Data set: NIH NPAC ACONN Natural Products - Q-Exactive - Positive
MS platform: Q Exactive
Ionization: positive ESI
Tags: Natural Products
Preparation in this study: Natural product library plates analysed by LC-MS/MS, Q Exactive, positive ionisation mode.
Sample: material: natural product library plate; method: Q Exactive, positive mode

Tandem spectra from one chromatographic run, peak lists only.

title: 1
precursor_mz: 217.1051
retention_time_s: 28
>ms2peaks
#1 61.0111/7.3
#2 79.0215/3.7
#3 139.0003/3.7
#4 144.0808/2.5
#5 156.9752/11.2
#6 157.0112/45.2
#7 174.9855/9.5
#8 199.0034/1.5
#9 217.1049/100.0

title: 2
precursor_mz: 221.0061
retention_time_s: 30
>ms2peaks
#1 61.0111/4.2
#2 79.0215/4.9
#3 159.0068/11.0
#4 161.0024/100.0
#5 205.9823/18.4
#6 221.0059/88.1

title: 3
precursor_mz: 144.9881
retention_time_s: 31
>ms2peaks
#1 61.0111/7.5
#2 62.0189/100.0
#3 63.9981/5.6
#4 71.9296/3.6
#5 72.9373/4.0
#6 79.0214/64.9
#7 90.9477/7.2
#8 105.9807/4.1
#9 108.0166/3.4
#10 114.9862/60.9
#11 116.9092/5.7
#12 123.9915/41.6
#13 134.9198/44.8

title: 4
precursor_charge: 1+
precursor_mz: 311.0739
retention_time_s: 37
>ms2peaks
#1 111.9801/3.7
#2 197.0585/4.1
#3 209.0429/5.3
#4 210.0500/51.1
#5 252.0947/15.7
#6 311.0735/100.0

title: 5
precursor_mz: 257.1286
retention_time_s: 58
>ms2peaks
#1 61.0110/2.6
#2 72.9372/1.4
#3 89.9397/1.4
#4 90.9477/2.2
#5 134.9561/22.8
#6 140.0685/5.9
#7 150.9511/35.1
#8 152.9666/10.5
#9 168.9617/10.2
#10 178.9460/32.7
#11 196.9563/24.8
#12 214.0737/31.8
#13 215.0815/2.5
#14 219.9726/1.3
#15 257.1284/100.0

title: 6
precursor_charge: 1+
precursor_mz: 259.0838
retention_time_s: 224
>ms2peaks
#1 70.0500/4.5
#2 109.0282/16.6
#3 177.0550/12.8
#4 199.0755/6.9
#5 213.0909/15.7
#6 230.1175/5.8
#7 241.0866/7.9
#8 245.7233/5.1
#9 256.9088/4.9
#10 259.0854/100.0

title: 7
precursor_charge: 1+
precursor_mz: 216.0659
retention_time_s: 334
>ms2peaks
#1 93.9499/0.7
#2 93.9968/0.7
#3 157.0261/14.5
#4 185.2140/0.7
#5 201.0419/12.4
#6 216.0657/100.0

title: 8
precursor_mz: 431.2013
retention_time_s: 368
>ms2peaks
#1 229.0811/26.5
#2 247.0917/100.0
#3 431.2016/46.3

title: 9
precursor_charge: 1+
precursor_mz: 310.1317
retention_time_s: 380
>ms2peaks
#1 56.9652/8.6
#2 88.9569/6.3
#3 155.9969/31.3
#4 174.0073/97.5
#5 192.0181/34.4
#6 228.1274/6.7
#7 241.0492/7.2
#8 246.1383/10.3
#9 256.1234/31.0
#10 274.1319/13.8
#11 284.1535/13.3
#12 302.1646/11.8
#13 310.1324/100.0

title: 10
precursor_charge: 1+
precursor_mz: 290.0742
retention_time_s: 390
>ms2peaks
#1 229.0497/16.3
#2 230.0531/100.0
#3 258.0479/18.7
#4 290.0742/9.0

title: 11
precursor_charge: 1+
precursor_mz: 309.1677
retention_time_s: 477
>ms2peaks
#1 67.0548/4.7
#2 69.0704/4.7
#3 71.0861/7.4
#4 81.0699/9.2
#5 93.0699/12.8
#6 95.0855/6.8
#7 97.1016/5.3
#8 99.0805/4.6
#9 103.0238/4.7
#10 105.0700/4.5
#11 107.0861/4.9
#12 123.0798/7.2
#13 135.1167/5.2
#14 151.1119/5.6
#15 163.9263/5.1
#16 203.1284/7.5
#17 277.2162/12.9
#18 309.1672/100.0

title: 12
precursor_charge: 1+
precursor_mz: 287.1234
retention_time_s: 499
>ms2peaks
#1 52.0491/4.2
#2 62.9821/54.3
#3 92.9786/4.5
#4 147.0278/5.0
#5 243.1326/16.2
#6 266.1002/4.3
#7 287.1232/100.0

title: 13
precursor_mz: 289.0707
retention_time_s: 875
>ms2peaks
#1 90.9767/75.7
#2 220.9344/15.2
#3 289.0707/100.0

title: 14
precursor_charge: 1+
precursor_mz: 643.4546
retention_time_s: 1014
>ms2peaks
#1 317.1094/6.9
#2 317.2103/13.5
#3 331.2246/100.0
#4 335.2190/86.9

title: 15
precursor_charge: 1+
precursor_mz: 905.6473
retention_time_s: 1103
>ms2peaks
#1 299.1981/100.0
#2 317.2086/45.9
#3 335.2195/19.2
#4 352.9015/4.4
#5 396.4371/3.9
#6 593.4186/9.7

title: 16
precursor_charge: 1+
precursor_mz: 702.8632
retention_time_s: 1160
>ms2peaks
#1 90.9767/39.3
#2 158.9641/46.4
#3 226.9515/100.0
#4 294.9390/4.0
#5 362.9265/12.9

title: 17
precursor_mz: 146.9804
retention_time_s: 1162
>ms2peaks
#1 64.9276/12.3
#2 97.0076/5.3
#3 105.9537/5.9
#4 122.0192/4.4
#5 123.9644/54.7
#6 124.0149/100.0
#7 142.0255/14.1
